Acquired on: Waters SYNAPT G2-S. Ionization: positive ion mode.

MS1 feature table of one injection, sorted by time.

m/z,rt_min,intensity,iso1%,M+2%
225.112,11.63,1.5e2,-,-
359.239,11.65,1.2e3,-,-
123.092,11.65,5.5e2,-,-
105.954,11.65,3.7e2,-,-
640.444,11.65,2.4e2,69,-
233.078,11.65,2.1e2,-,-
258.279,11.65,2.1e2,-,-
550.626,11.65,1.6e2,-,-
172.112,11.65,1.3e2,-,-
150.103,11.69,3.9e2,-,-
224.029,11.69,2.3e2,-,-
368.870,11.69,2.1e2,-,-
326.377,11.69,1.8e2,-,-
750.782,11.69,1.7e2,-,-
378.899,11.75,5.3e2,-,-
232.896,11.75,5.0e2,-,-
185.114,11.75,1.3e2,-,-
352.101,11.75,1.1e2,-,-
199.184,11.75,1.0e2,-,-
122.097,11.80,4.9e2,-,-
332.331,11.80,3.0e2,-,-
268.262,11.80,2.4e2,-,-
429.236,11.80,2.2e2,-,-
255.121,11.80,1.8e2,-,-
112.896,11.80,1.6e2,-,-
377.117,11.80,1.5e2,-,-
144.102,11.88,3.4e2,-,-
315.174,11.88,3.1e2,-,-
261.107,11.88,2.7e2,-,-
666.820,11.88,1.8e2,-,-
293.170,11.88,1.0e2,-,-
240.232,11.93,4.4e2,-,-
187.126,11.93,4.1e2,-,-
352.896,11.93,2.8e2,-,-
239.089,11.93,2.4e2,-,-
144.081,11.93,2.4e2,-,-
108.081,11.93,2.2e2,-,-
215.090,11.93,1.7e2,-,-
253.141,11.93,1.6e2,-,-
315.132,11.93,1.5e2,-,-
373.218,11.93,8.5e1,-,-
301.143,11.94,2.6e2,-,-
598.834,11.94,2.2e2,-,-
210.159,11.94,2.1e2,-,-
351.099,11.94,2.1e2,-,-
250.870,11.94,1.6e2,-,-
355.277,11.94,1.5e2,-,-
786.814,11.94,1.2e2,-,-
165.051,11.94,1.1e2,-,-
139.087,11.94,9.6e1,-,-
273.168,11.97,7.2e2,-,-
201.073,11.97,2.8e2,-,-
162.102,11.97,2.7e2,-,-
285.130,11.97,2.7e2,-,-
231.149,11.97,2.2e2,-,-
335.058,11.97,1.9e2,-,-
216.129,11.97,1.7e2,-,-
351.035,11.97,1.5e2,-,-
221.152,11.97,1.4e2,-,-
291.111,12.03,6.9e2,-,-
334.064,12.03,4.9e2,-,-
357.148,12.03,3.4e2,-,-
158.096,12.03,3.0e2,-,-
405.174,12.03,2.6e2,-,-
248.132,12.03,1.8e2,-,-
227.154,12.03,1.6e2,-,-
366.138,12.03,1.4e2,-,-
109.076,12.09,3.3e2,-,-
413.263,12.09,2.8e2,-,-
167.079,12.09,1.6e2,-,-
341.265,12.09,1.4e2,-,-
325.197,12.09,9.9e1,-,-
235.130,12.15,4.0e2,-,-
218.109,12.15,2.9e2,-,-
420.884,12.15,2.4e2,-,-
140.069,12.15,1.8e2,-,-
133.077,12.15,1.3e2,-,-
155.155,12.15,8.8e1,-,-
612.182,12.21,1.3e3,-,-
122.925,12.21,3.8e2,-,-
236.169,12.21,2.6e2,-,-
373.119,12.21,2.5e2,-,-
313.234,12.21,1.8e2,-,-
488.871,12.21,1.7e2,-,-
129.014,12.21,1.5e2,-,-
121.005,12.21,1.3e2,-,-
357.142,12.26,3.3e2,-,-
273.184,12.26,2.7e2,-,-
273.148,12.26,2.5e2,-,-
247.118,12.26,2.4e2,-,-
281.081,12.26,2.2e2,-,-
498.898,12.26,2.1e2,-,-
194.119,12.26,1.8e2,-,-
293.174,12.26,1.5e2,-,-
120.081,12.26,1.4e2,-,-
258.280,12.26,1.3e2,-,-
313.077,12.32,9.9e2,15,-
251.237,12.32,5.2e2,-,-
273.094,12.32,4.7e2,-,-
462.859,12.32,3.6e2,-,-
135.003,12.32,1.3e2,-,-
297.238,12.38,1.9e2,-,-
147.093,12.38,1.8e2,-,-
123.044,12.38,1.6e2,-,-
355.155,12.38,1.5e2,-,-
279.154,12.38,1.5e2,-,-
152.119,12.38,1.2e2,-,-
650.842,12.38,1.2e2,-,-
289.126,12.38,1.1e2,-,-
209.190,12.42,8.9e2,-,-
156.012,12.42,2.3e2,-,-
290.073,12.42,2.3e2,-,-
130.065,12.42,1.5e2,-,-
438.854,12.42,1.5e2,-,-
550.627,12.42,1.4e2,-,-
235.169,12.48,7.3e2,-,-
311.255,12.48,2.7e2,-,-
285.202,12.48,2.3e2,-,-
238.225,12.48,2.2e2,-,-
251.163,12.48,2.2e2,-,-
315.136,12.48,2.2e2,-,-
111.079,12.48,2.1e2,-,-
137.107,12.48,2.0e2,-,-
161.569,12.48,1.8e2,-,-
326.380,12.48,1.7e2,-,-
315.179,12.48,1.6e2,-,-
261.126,12.48,1.5e2,-,-
249.220,12.48,1.5e2,-,-
102.127,12.48,1.4e2,-,-
152.061,12.48,1.4e2,-,-
802.791,12.48,1.2e2,-,-
684.200,12.53,1.0e3,48,53
307.151,12.53,9.4e2,-,-
245.114,12.53,7.2e2,-,-
705.128,12.53,7.0e2,53,40
685.196,12.53,3.7e2,-,-
327.248,12.53,2.4e2,-,-
301.138,12.53,2.4e2,-,-
237.110,12.53,2.3e2,-,-
295.187,12.53,1.9e2,-,-
166.084,12.53,1.5e2,-,-
227.126,12.61,4.6e2,-,-
243.121,12.61,3.2e2,-,-
174.083,12.61,2.4e2,-,-
478.836,12.61,1.3e2,-,-
410.843,12.61,1.0e2,-,-
557.091,12.61,9.6e1,-,-
299.165,12.67,4.6e2,-,-
337.103,12.67,2.9e2,-,-
259.115,12.67,1.8e2,-,-
177.091,12.67,1.6e2,-,-
610.192,12.67,1.5e2,-,-
194.122,12.67,9.8e1,-,-
313.073,12.72,5.1e2,-,-
245.106,12.72,4.3e2,-,-
111.092,12.72,4.0e2,-,-
315.176,12.72,2.8e2,-,-
261.109,12.72,2.5e2,-,-
175.132,12.72,1.9e2,-,-
156.043,12.72,1.6e2,-,-
333.096,12.72,1.4e2,-,-
350.036,12.72,1.1e2,-,-
245.134,12.72,9.6e1,-,-
149.025,12.78,3.0e2,-,-
149.082,12.78,2.4e2,-,-
215.088,12.78,1.5e2,-,-
156.077,12.84,1.0e3,-,-
323.124,12.84,2.1e2,-,-
169.086,12.84,1.4e2,-,-
231.123,12.84,1.4e2,-,-
334.070,12.88,2.9e2,-,-
258.277,12.88,1.8e2,-,-
172.112,12.88,1.4e2,-,-
229.086,12.95,3.7e2,-,-
138.102,12.95,3.5e2,-,-
237.110,12.95,2.6e2,-,-
125.071,12.95,1.8e2,-,-
293.171,12.95,1.6e2,-,-
252.238,12.95,1.4e2,-,-
285.076,12.95,1.1e2,-,-
237.183,13.01,3.5e2,-,-
377.122,13.01,2.3e2,-,-
224.028,13.01,2.1e2,-,-
255.119,13.01,1.8e2,-,-
611.184,13.01,1.7e2,-,-
251.161,13.01,1.6e2,-,-
150.102,13.01,1.4e2,-,-
277.140,13.01,1.2e2,-,-
217.104,13.07,1.4e3,-,-
132.062,13.07,5.1e2,-,-
248.870,13.07,3.1e2,-,-
335.058,13.07,1.9e2,-,-
297.242,13.07,1.3e2,-,-
237.221,13.13,1.0e3,-,-
245.102,13.13,5.4e2,-,-
112.896,13.13,3.3e2,-,-
162.102,13.13,3.0e2,-,-
355.280,13.13,1.6e2,-,-
102.128,13.18,1.4e3,-,-
359.240,13.18,1.0e3,25,-
106.951,13.18,9.4e2,-,-
122.925,13.18,7.5e2,-,-
273.167,13.18,6.8e2,-,-
232.896,13.18,5.8e2,-,-
148.086,13.18,5.2e2,-,-
221.117,13.18,5.0e2,-,-
368.869,13.18,4.4e2,-,-
792.768,13.18,3.4e2,-,-
271.152,13.18,2.8e2,-,-
265.252,13.18,2.7e2,-,-
139.914,13.18,1.2e2,-,-
430.911,13.26,1.5e3,-,-
258.898,13.26,1.2e3,-,-
128.143,13.26,1.1e3,-,-
194.117,13.26,9.6e2,-,-
394.873,13.26,9.1e2,-,-
514.872,13.26,6.6e2,-,-
310.912,13.26,3.8e2,-,-
257.135,13.26,3.7e2,-,-
240.231,13.26,3.7e2,-,-
776.796,13.26,3.6e2,-,-
271.188,13.26,2.9e2,-,-
640.816,13.26,2.8e2,-,-
347.183,13.26,2.7e2,-,-
277.178,13.26,2.4e2,-,-
234.893,13.26,2.3e2,-,-
178.122,13.26,1.3e2,-,-
105.954,13.32,1.2e3,-,-
125.083,13.32,8.0e2,-,-
213.111,13.32,6.6e2,-,-
146.980,13.32,5.7e2,-,-
165.113,13.32,4.5e2,-,-
317.122,13.32,3.8e2,-,-
161.096,13.32,2.1e2,-,-
166.097,13.32,1.6e2,-,-
110.009,13.40,1.5e3,-,-
174.090,13.40,2.7e2,-,-
290.074,13.40,2.3e2,-,-
134.071,13.40,2.3e2,-,-
157.080,13.40,1.6e2,-,-
109.969,13.46,1.3e3,-,-
133.063,13.46,1.2e3,-,-
184.885,13.46,1.0e3,-,-
138.971,13.46,9.6e2,-,-
113.940,13.46,6.7e2,-,-
154.966,13.46,5.3e2,-,-
115.978,13.46,4.4e2,-,-
225.912,13.46,2.6e2,-,-
197.916,13.54,7.4e2,-,-
156.890,13.54,7.4e2,-,-
241.883,13.54,6.2e2,-,-
109.959,13.54,4.4e2,-,-
118.065,13.54,4.1e2,-,-
282.220,13.54,3.0e2,-,-
160.965,13.59,8.8e2,-,-
226.154,13.59,5.7e2,-,-
127.978,13.59,5.2e2,-,-
143.054,13.59,2.2e2,-,-
114.959,13.65,4.9e2,-,-
155.985,13.65,3.5e2,-,-
125.955,13.65,3.3e2,-,-
103.009,13.65,2.2e2,-,-
160.962,13.73,1.0e3,-,-
135.992,13.73,9.4e2,-,-
138.960,13.73,7.7e2,-,-
112.979,13.73,5.1e2,-,-
192.939,13.73,4.8e2,-,-
124.967,13.73,4.4e2,-,-
217.859,13.73,4.0e2,-,-
244.915,13.73,2.7e2,-,-
246.083,13.73,1.9e2,-,-
218.913,13.73,1.9e2,-,-
111.969,13.78,1.2e3,-,-
262.857,13.78,1.1e3,-,-
413.261,13.78,7.1e2,-,-
219.897,13.78,6.6e2,-,-
155.961,13.78,4.3e2,-,-
183.957,13.78,4.3e2,-,-
140.971,13.78,4.1e2,-,-
193.929,13.78,3.7e2,-,-
145.930,13.78,3.7e2,-,-
192.924,13.78,3.5e2,-,-
202.961,13.78,3.5e2,-,-
110.960,13.78,2.9e2,-,-
199.942,13.78,2.1e2,-,-
172.152,13.78,1.3e2,-,-
201.887,13.86,1.2e3,-,-
247.892,13.86,8.1e2,-,-
193.916,13.86,6.9e2,-,-
139.964,13.86,4.2e2,-,-
197.907,13.86,3.6e2,-,-
213.888,13.86,3.3e2,-,-
196.410,13.86,3.1e2,-,-
193.943,13.86,3.1e2,-,-
205.416,13.86,3.0e2,-,-
156.967,13.86,2.8e2,-,-
325.868,13.86,2.1e2,-,-
187.405,13.86,2.1e2,-,-
128.983,13.86,1.7e2,-,-
124.956,13.92,1.5e3,-,-
196.911,13.92,9.9e2,-,-
275.887,13.92,8.3e2,-,-
303.883,13.92,6.2e2,-,-
218.867,13.92,5.4e2,-,-
233.879,13.92,4.7e2,-,-
149.907,13.92,4.6e2,-,-
194.938,13.92,3.7e2,-,-
277.888,13.92,3.2e2,-,-
293.855,13.92,3.0e2,-,-
100.932,13.92,3.0e2,-,-
425.784,13.92,2.7e2,-,-
445.799,13.92,2.7e2,-,-
172.989,13.92,2.5e2,-,-
131.975,13.92,2.4e2,-,-
260.861,13.92,2.4e2,-,-
220.924,13.92,1.9e2,-,-
154.977,13.92,1.9e2,-,-
191.983,14.00,4.7e2,-,-
258.884,14.00,3.2e2,-,-
149.927,14.00,3.0e2,-,-
233.912,14.00,2.9e2,-,-
280.865,14.00,2.9e2,-,-
114.935,14.00,2.3e2,-,-
130.942,14.00,2.2e2,-,-
128.972,14.00,2.0e2,-,-
260.888,14.00,1.9e2,-,-
411.756,14.06,6.0e2,-,-
113.952,14.06,3.2e2,-,-
410.819,14.06,2.7e2,-,-
128.952,14.06,2.5e2,-,-
290.910,14.06,2.4e2,-,-
386.896,14.06,2.3e2,-,-
313.884,14.06,2.3e2,-,-
365.829,14.06,2.1e2,-,-
234.942,14.06,2.1e2,-,-
453.785,14.06,2.0e2,-,-
179.937,14.06,2.0e2,-,-
323.889,14.06,1.9e2,-,-
176.935,14.06,1.8e2,-,-
231.888,14.06,1.8e2,-,-
132.962,14.06,1.4e2,-,-
124.976,14.11,4.6e2,-,-
310.935,14.11,3.0e2,-,-
279.869,14.11,2.8e2,-,-
287.099,14.11,2.7e2,-,-
404.844,14.11,2.3e2,-,-
223.959,14.11,2.0e2,-,-
189.945,14.19,3.2e2,-,-
221.113,14.25,2.5e2,-,-
248.904,14.25,2.2e2,-,-
294.894,14.25,2.2e2,-,-
168.917,14.25,2.1e2,-,-
245.116,14.25,1.9e2,-,-
300.162,14.25,1.7e2,-,-
145.105,14.33,1.7e2,-,-
210.939,14.38,8.0e2,-,-
310.939,14.38,1.5e2,-,-
396.790,14.46,4.0e2,-,-
174.989,14.46,2.9e2,-,-
261.901,14.46,1.9e2,-,-
407.820,14.46,1.9e2,-,-
205.032,14.46,1.8e2,-,-
112.980,14.52,3.3e2,-,-
394.853,14.52,3.2e2,-,-
193.131,14.52,3.0e2,-,-
386.901,14.52,3.0e2,-,-
197.902,14.52,1.9e2,-,-
339.832,14.52,1.8e2,-,-
110.060,14.52,1.7e2,-,-
210.929,14.58,3.1e2,-,-
279.156,14.58,2.3e2,-,-
